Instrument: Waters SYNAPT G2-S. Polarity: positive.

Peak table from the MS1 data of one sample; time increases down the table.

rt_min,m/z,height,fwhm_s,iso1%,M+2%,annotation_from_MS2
0.44,663.4423,1.1e3,20,-,-,
0.52,803.2464,1.7e3,25,-,-,
0.52,837.2370,1.1e3,40,-,-,
1.18,721.5039,4.2e5,13,45,10,
1.18,663.4513,3.1e5,13,42,10,Tris(2;4-di-tert-butylphenyl)phosphate; C42H63O4P [M+H]+
1.18,327.0773,5.9e4,13,-,-,
1.18,701.4063,4.6e4,13,43,-,
1.18,682.5371,3.2e4,17,-,-,
1.18,607.3888,2.1e4,13,-,-,
1.18,685.4330,1.4e4,17,-,-,
1.18,751.5243,7.9e3,24,-,-,
1.24,430.2423,1.3e5,12,-,-,
1.24,285.2208,1.1e4,12,-,-,
1.24,533.3473,9.4e3,20,-,-,
1.24,399.2462,7.0e3,22,-,-,
1.24,267.2101,6.7e3,20,-,-,
1.24,251.0467,5.1e3,13,-,-,
1.24,175.1479,2.9e3,12,-,-,
1.24,109.1017,2.7e3,17,-,-,
1.24,311.2362,2.5e3,12,-,-,
1.24,461.1957,2.3e3,25,-,-,
1.24,133.1015,2.2e3,17,-,-,
1.24,161.0958,2.2e3,25,-,-,
1.24,457.2708,2.1e3,25,-,-,
1.24,227.1807,1.8e3,25,-,-,
1.24,293.2252,1.6e3,21,-,-,
1.24,211.1479,1.5e3,21,-,-,
1.24,109.0651,1.4e3,20,-,-,
1.32,385.2725,1.5e5,13,-,-,
1.32,119.0858,5.4e4,22,-,-,
1.32,316.3199,1.0e4,13,-,-,
1.32,479.2747,6.0e3,22,-,-,
1.32,301.2166,5.0e3,17,-,-,
1.32,133.0647,4.5e3,17,-,-,
1.32,105.0703,3.9e3,13,-,-,
1.32,387.1778,3.8e3,13,-,-,
1.32,145.1012,3.7e3,17,-,-,
1.32,102.0918,3.6e3,22,-,-,
1.32,165.0481,2.9e3,17,-,-,
1.32,601.4297,2.8e3,13,-,-,
1.32,159.1168,2.6e3,17,-,-,
1.32,135.0806,2.4e3,21,-,-,
1.32,215.1792,2.3e3,21,-,-,
1.32,118.0654,2.3e3,21,-,-,
1.32,121.1014,2.2e3,17,-,-,
1.32,123.1174,2.0e3,29,-,-,
1.32,141.0701,2.0e3,17,-,-,
1.32,115.0544,1.9e3,17,-,-,
1.32,133.0864,1.4e3,25,-,-,
1.32,187.1484,1.3e3,17,-,-,
1.39,512.4139,1.9e3,22,-,-,
1.39,577.3696,1.7e3,22,-,-,
1.39,227.2006,1.3e3,22,-,-,
1.47,489.3185,4.0e3,29,-,-,
1.47,309.2201,2.6e3,17,-,-,
1.47,289.1404,1.6e3,25,-,-,
1.59,844.5215,3.9e5,21,-,-,
1.59,836.6052,1.0e5,16,-,-,
1.59,820.5824,3.2e4,16,-,-,
1.59,842.5068,1.7e4,21,58,-,
1.59,603.5315,1.1e4,21,-,-,
1.67,806.5656,4.6e6,21,49,26,C46H80NO8P [M+H]+
1.67,782.5659,3.4e6,14,45,-,
1.67,784.5789,1.3e6,14,36,-,
1.67,780.5499,9.4e5,14,45,-,
1.67,804.5497,3.7e5,14,47,-,
1.67,820.5261,1.1e5,26,44,-,
1.67,812.6070,7.8e4,14,32,-,
1.67,778.5345,6.8e4,14,45,-,
1.67,793.5528,3.2e4,18,-,-,
1.67,794.5623,2.6e4,18,-,-,
1.67,802.5334,2.2e4,18,53,-,
1.67,818.5060,2.2e4,14,53,-,
1.67,796.5810,1.8e4,30,-,-,
1.67,840.6175,1.2e4,18,41,30,
1.67,538.1614,2.0e3,30,-,-,
1.73,758.5662,5.1e6,14,-,-,C42H81NO8P+
1.73,786.5953,7.2e5,14,39,13,
1.73,757.5536,2.5e5,18,-,-,
1.73,764.5190,2.5e5,18,-,-,
1.73,838.5551,1.4e5,14,47,-,
1.73,768.5495,1.0e5,14,42,-,
1.73,766.5322,9.5e4,21,-,-,
1.73,814.5544,7.6e4,18,-,-,
1.73,797.5275,5.7e4,14,71,-,
1.73,816.5679,4.2e4,21,37,48,
1.73,770.5637,4.1e4,18,-,-,
1.73,754.5339,3.9e4,14,-,-,
1.73,744.5501,3.8e4,21,46,-,
1.73,623.5006,3.8e4,18,50,-,
1.73,734.5643,2.9e4,13,40,-,
1.73,798.5601,2.3e4,18,-,-,
1.73,842.5847,2.0e4,18,-,-,
1.73,742.5320,2.0e4,13,-,-,
1.73,812.5386,1.9e4,13,48,-,
1.73,762.5039,1.8e4,13,-,-,
1.73,800.5753,1.7e4,13,-,-,
1.73,125.0001,1.6e4,18,-,-,
1.73,738.5035,1.5e4,17,45,-,
1.73,841.5717,1.5e4,23,-,-,
1.73,649.5154,1.2e4,14,-,-,
1.73,800.5308,7.0e3,21,-,-,
1.73,651.5304,7.0e3,21,-,-,
1.73,780.5060,6.7e3,30,-,-,
1.73,826.5570,3.9e3,13,-,-,
1.82,496.3382,3.5e6,14,-,-,LPC 16:0; C24H50NO7P [M+H]+
1.82,184.0732,4.4e5,18,4,-,
1.82,627.5320,1.3e5,17,41,-,
1.82,385.2724,6.0e4,17,23,-,
1.82,772.5446,5.4e4,13,-,-,
1.82,599.5004,4.3e4,17,41,-,
1.82,625.5149,3.4e4,17,47,-,
1.82,828.4994,2.2e4,13,-,-,
1.82,836.5382,1.9e4,13,48,-,
1.82,337.2725,1.9e4,26,-,-,
1.82,313.2729,1.8e4,35,-,-,
1.82,830.5094,1.8e4,17,9,-,
1.82,601.5151,1.6e4,26,32,-,
1.82,339.2879,1.6e4,26,-,-,
1.82,637.3889,1.4e4,25,-,-,
1.82,789.5447,7.6e3,26,-,-,
1.82,269.2256,7.1e3,26,-,-,
1.82,387.2878,5.7e3,30,-,-,
1.82,597.4850,5.0e3,13,-,-,
1.82,128.0622,3.1e3,26,-,-,
1.96,217.1045,4.8e3,149,-,-,
1.96,822.5335,4.0e3,49,-,-,
1.96,514.2830,2.7e3,17,-,-,
1.96,445.2260,1.3e3,29,-,-,
2.02,473.2633,3.0e3,25,32,-,
2.02,722.5055,2.5e3,74,-,-,
2.02,430.2428,1.5e3,20,-,-,
2.02,316.2110,1.5e3,25,-,-,
2.08,136.0397,3.6e3,25,15,-,
2.08,153.0666,1.9e3,32,-,-,
2.08,498.3460,1.9e3,32,-,-,
2.16,822.5601,1.8e3,32,-,-,
2.16,847.5541,1.2e3,54,-,-,
2.16,727.2283,1.1e3,41,-,-,
2.22,792.5509,3.1e3,42,-,-,
2.30,149.0235,1.5e3,58,-,-,
2.30,828.5079,1.1e3,62,-,-,
2.30,847.5264,1.1e3,50,-,-,
2.36,821.5237,3.2e3,49,-,-,
2.36,550.6264,1.8e3,184,-,-,
2.44,751.2295,2.5e3,70,36,-,
2.50,802.2427,2.9e3,49,52,20,
2.50,725.2254,1.8e3,44,68,32,
2.50,824.5391,1.4e3,41,-,-,
2.56,514.5317,1.9e3,86,-,-,
2.56,772.5494,1.5e3,34,-,-,
2.56,482.2909,1.4e3,62,-,-,
2.56,429.2383,1.3e3,58,-,-,
2.56,816.5765,1.2e3,49,-,-,
2.64,608.3874,1.3e3,54,-,-,
2.64,688.2023,1.3e3,37,-,-,
2.64,703.5716,1.2e3,32,36,-,
2.64,787.6661,1.2e3,34,-,-,
2.70,580.3581,3.5e3,57,-,-,
2.70,594.3736,2.3e3,29,31,-,
2.70,593.2080,1.5e3,17,-,-,
2.70,676.4154,1.4e3,57,44,-,
2.78,464.2796,6.4e3,41,28,6,
2.78,169.1337,5.7e3,160,-,-,
2.78,150.0554,1.8e3,20,-,-,
2.78,154.0974,1.6e3,34,-,-,
2.78,636.3854,1.6e3,45,41,-,
2.78,594.2124,1.3e3,20,-,-,
2.78,143.0304,1.1e3,20,-,-,
2.84,779.1465,4.1e3,83,-,-,
2.84,159.0074,1.3e3,25,-,-,
2.92,581.3625,1.2e3,45,-,-,
2.98,606.2933,4.1e3,44,26,14,
2.98,582.2929,3.2e3,41,-,-,
2.98,781.1460,2.7e3,90,55,28,
2.98,137.0457,1.6e3,32,-,-,
2.98,273.1665,1.5e3,240,-,-,
3.04,705.1286,3.7e3,83,63,-,
3.04,590.3202,1.5e3,49,-,-,
3.04,502.3275,1.2e3,53,-,-,
3.12,544.3369,2.6e4,53,32,-,LPC 20:4; C28H50NO7P [M+H]+
3.12,568.3372,2.5e4,49,34,11,LPC 22:6; C30H50NO7P [M+H]+
3.12,780.1476,3.2e3,74,-,-,
3.12,181.1699,2.0e3,286,-,-,
3.12,762.2220,1.5e3,20,-,-,
3.12,550.3827,1.1e3,32,-,-,
3.18,546.3507,7.6e3,54,31,16,C26H54NNaO7P+
3.18,542.3201,5.0e3,44,39,-,
3.18,385.2724,4.6e3,46,33,15,
3.18,527.2934,2.5e3,46,-,-,
3.18,583.2974,1.6e3,44,-,-,
3.18,566.3196,1.6e3,37,55,-,
3.18,334.3372,1.4e3,265,-,-,
3.18,482.2689,1.2e3,29,-,-,
3.18,486.5017,1.1e3,115,-,-,
3.26,524.3687,6.5e4,37,27,5,LPC 18:0; C26H54NO7P [M+H]+
3.26,522.3525,3.7e4,46,29,-,
3.26,562.3240,8.4e3,37,34,11,
3.26,558.2930,7.2e3,49,29,-,
3.26,560.3073,5.0e3,41,37,-,
3.26,226.1800,3.1e3,213,-,-,
3.26,540.2462,2.5e3,41,-,-,
3.26,209.1537,2.1e3,208,-,-,
3.26,707.1277,2.0e3,37,59,31,
3.26,528.3048,1.2e3,37,-,-,
3.26,131.0018,1.2e3,17,-,-,
3.26,125.0002,1.1e3,69,-,-,
3.32,520.3373,5.3e4,49,30,-,LPC 18:2; C26H50NO7P [M+H]+
3.32,136.0621,1.8e4,54,-,-,
3.32,184.0733,1.7e4,53,9,-,
3.32,502.2906,1.1e4,46,25,-,
3.32,361.2725,7.3e3,54,29,-,
3.32,191.0223,1.7e3,20,-,-,
3.32,506.3567,1.5e3,32,49,-,
3.32,497.2954,1.1e3,46,-,-,
3.40,496.3377,3.0e5,37,24,4,LPC 16:0; C24H50NO7P [M+H]+
3.40,480.2760,4.0e4,115,26,10,
3.40,534.2933,2.9e4,37,26,13,
3.40,518.3193,1.4e4,46,28,-,
3.40,554.2520,1.2e4,123,30,-,
3.40,526.2906,8.4e3,46,-,-,
3.40,478.3274,7.0e3,37,27,-,
3.40,499.2897,4.7e3,135,-,-,
3.40,538.2783,4.2e3,101,-,-,
3.40,510.3533,3.4e3,37,24,-,
3.40,497.3028,2.3e3,37,-,-,
3.40,337.2723,1.7e3,42,32,-,
3.40,308.1843,1.5e3,57,-,-,
3.40,564.2458,1.4e3,37,-,-,
3.40,459.2462,1.1e3,49,-,-,
3.46,494.3218,6.6e3,37,23,-,
3.46,104.1075,4.2e3,41,-,-,
3.46,593.2117,2.2e3,120,-,-,
3.46,310.2003,1.4e3,257,-,-,
3.52,500.2794,2.7e3,29,-,-,
3.52,130.1229,1.9e3,16,-,-,
3.52,464.2602,1.6e3,66,-,-,
3.52,520.2733,1.3e3,69,-,-,
3.52,445.2268,1.2e3,37,-,-,
3.60,482.3224,5.8e3,41,32,-,
3.60,194.1538,4.2e3,181,-,-,
3.60,556.2516,1.9e3,93,-,-,
3.60,458.4702,1.7e3,277,-,-,
3.66,480.3066,4.8e3,32,22,-,
3.66,478.2916,2.3e3,44,32,-,
3.66,625.5150,2.1e3,53,50,-,
3.66,462.2970,1.2e3,41,-,-,
3.66,339.2870,1.1e3,53,-,-,
3.74,627.5318,9.7e3,41,44,19,
3.74,688.1962,2.3e3,236,-,-,
3.74,836.5394,1.8e3,29,47,-,
3.74,514.5322,1.8e3,123,-,-,
3.74,464.3112,1.5e3,41,24,-,
3.80,599.5015,3.8e3,34,42,-,
3.80,436.2803,2.3e3,42,35,-,
3.80,209.1723,2.0e3,223,-,-,
3.80,725.2248,1.9e3,103,-,-,
3.80,492.2472,1.5e3,41,-,-,
3.80,137.0648,1.4e3,49,-,-,
3.88,332.3304,3.6e4,306,-,-,
3.88,268.1035,1.6e4,29,15,-,
3.88,454.2910,7.3e3,37,24,-,
3.88,313.2728,2.4e3,41,22,-,
3.88,114.0664,1.9e3,25,-,-,
3.88,142.0864,1.4e3,20,-,-,
3.88,601.5132,1.3e3,54,-,-,
3.94,799.2443,9.4e3,118,80,64,
3.94,305.3024,4.8e3,302,-,-,
3.94,320.9877,1.4e3,25,-,-,
4.00,302.1949,1.9e3,20,-,-,
4.00,305.0143,1.8e3,29,-,-,
4.00,326.3769,1.4e3,249,-,-,
4.00,343.0443,1.3e3,20,-,-,
4.00,267.0576,1.2e3,20,-,-,
4.08,240.2684,2.0e3,250,-,-,
4.08,803.2442,1.7e3,94,-,-,
4.08,283.0310,1.2e3,25,-,-,
4.08,575.5011,1.1e3,41,55,-,
4.14,360.3614,6.1e3,311,34,-,
4.22,337.2517,7.6e3,115,22,-,
4.22,592.2079,6.6e3,123,-,-,
4.22,576.2339,5.4e3,127,27,10,
4.22,284.3305,2.7e3,273,-,-,
4.22,258.2787,1.7e3,172,-,-,
4.22,594.2065,1.6e3,106,29,-,
4.22,560.2593,1.3e3,110,29,-,
4.22,570.2813,1.2e3,123,-,-,
4.28,462.2655,4.0e4,115,30,9,C26H40NO4S+
4.28,498.2862,1.5e4,127,-,-,
4.28,516.2969,1.5e4,110,30,10,
4.28,533.3232,1.1e4,106,28,9,C26H49N2O7S+
4.28,319.2411,3.2e3,110,27,-,
4.28,209.1322,2.5e3,42,23,-,
4.28,539.2825,1.6e3,49,38,-,
4.28,500.2896,1.5e3,57,-,-,
4.28,227.1431,1.3e3,103,-,-,
4.42,652.3335,2.6e3,15,28,-,
4.47,137.0463,3.5e5,37,5,1,
4.47,119.0356,8.7e3,37,6,-,
4.47,159.0278,2.4e3,37,-,-,
4.47,212.9573,1.7e3,24,-,-,
4.47,726.2279,1.2e3,103,56,-,
4.47,721.4959,1.1e3,32,-,-,
4.55,110.0353,8.9e3,40,7,-,
4.55,235.0135,1.4e3,24,-,-,
4.61,175.0017,5.6e3,33,7,9,
4.61,311.0391,3.3e3,33,19,-,
4.61,120.0195,1.1e3,32,-,-,
4.69,160.0757,2.5e3,20,-,-,
4.75,240.1016,2.1e4,24,17,-,
4.89,688.2007,2.0e3,33,-,-,
4.95,758.2181,2.4e4,164,68,56,
4.95,832.2369,1.6e4,180,81,67,
4.95,444.0561,1.9e3,15,-,-,
4.95,391.2803,1.6e3,45,-,-,
5.03,353.2470,2.2e3,45,-,-,
5.03,341.0173,2.0e3,44,-,-,
5.03,391.2832,1.5e3,32,-,-,
5.03,837.2323,1.1e3,167,-,-,
5.09,377.1436,2.0e3,24,-,-,
5.17,208.1694,1.0e4,298,-,-,
5.22,230.2477,2.2e3,294,-,-,
5.22,357.0660,1.1e3,28,-,-,
5.30,316.2108,3.5e3,32,20,-,
5.30,234.9628,2.0e3,24,-,-,
5.30,112.8962,1.9e3,69,-,-,
5.36,175.0014,1.5e3,28,-,-,
5.42,308.1851,1.6e3,97,-,-,
5.42,725.2251,1.1e3,73,62,60,
5.50,779.1472,1.4e3,77,-,-,
5.56,138.0551,2.4e3,20,-,-,
5.56,705.1266,1.4e3,69,-,-,
5.64,439.3402,1.7e3,20,-,-,
5.64,277.1043,1.3e3,90,-,-,
5.70,246.1699,4.4e3,28,25,-,
5.70,751.2289,1.7e3,69,-,-,
5.70,722.5075,1.4e3,62,41,-,
5.70,391.2832,1.3e3,40,-,-,
5.70,550.6310,1.1e3,52,-,-,
5.84,355.2623,2.9e4,32,23,3,C24H35O2+
5.84,373.2726,1.2e4,32,26,-,
5.84,426.3202,5.4e3,37,32,-,C24H44NO5+
5.84,447.2484,3.0e3,32,24,11,
5.84,431.2755,2.4e3,32,46,-,
5.84,319.2419,1.2e3,24,-,-,
5.89,233.0782,1.2e3,97,-,-,
5.89,321.1303,1.1e3,89,-,-,
5.97,309.2166,1.7e3,69,-,-,
5.97,365.1567,1.3e3,77,-,-,
6.03,570.2804,6.0e3,21,34,-,
6.03,385.2723,4.3e3,17,-,-,
6.03,290.1592,3.1e3,25,13,-,
6.03,721.5040,2.6e3,57,-,-,
6.03,179.0356,1.4e3,40,-,-,
6.03,182.1902,1.4e3,100,22,-,
6.03,608.2353,1.3e3,21,-,-,
6.11,361.2730,1.6e4,17,23,-,
6.11,659.2555,4.4e3,17,36,25,
6.11,621.3007,3.3e3,20,24,-,
6.11,643.2836,2.6e3,20,43,22,
6.11,802.2443,2.5e3,80,-,-,
6.11,546.2806,2.0e3,17,-,-,
6.11,176.8756,1.2e3,28,-,-,
6.11,697.2100,1.2e3,17,-,-,
6.11,269.2259,1.1e3,28,-,-,
6.11,363.2878,1.1e3,20,-,-,
6.17,800.2450,6.1e3,80,-,-,
6.17,603.2908,4.4e3,24,38,-,
6.25,639.2868,4.2e3,15,16,9,
6.25,344.9992,3.9e3,32,-,-,
6.25,118.0867,3.8e3,100,-,-,
6.25,526.3120,2.7e3,20,-,-,
6.25,171.1495,2.4e3,57,-,-,
6.25,623.3138,2.2e3,20,-,-,
6.25,803.2325,1.2e3,24,-,-,
6.31,137.0463,4.2e5,20,5,-,
6.31,291.0694,1.9e4,20,14,-,
6.31,583.3211,1.7e4,17,27,-,
6.31,110.0354,9.0e3,20,-,-,
6.31,119.0355,8.8e3,20,-,-,
6.31,341.3040,8.1e3,20,24,-,
6.31,159.0279,7.9e3,20,-,-,
6.31,269.0876,6.1e3,17,-,-,
6.31,559.1490,5.1e3,17,-,-,
6.31,175.0017,4.4e3,28,-,-,
6.31,565.3114,4.3e3,17,-,-,
6.31,329.0250,3.6e3,28,16,-,
6.31,575.1219,3.4e3,20,-,-,
6.31,240.2319,3.1e3,37,22,-,
6.31,235.0137,2.5e3,20,-,-,
6.31,581.3053,2.2e3,17,37,-,
6.31,537.1669,1.7e3,24,-,-,
6.31,601.3324,1.4e3,15,48,-,
6.31,313.0508,1.4e3,20,-,-,
6.31,327.1406,1.3e3,20,-,-,
6.31,339.2883,1.2e3,35,-,-,
6.31,635.0591,1.2e3,17,-,-,
6.31,178.1436,1.2e3,60,-,-,
6.37,307.0431,7.3e4,25,12,9,
6.37,555.2905,2.7e3,15,24,-,
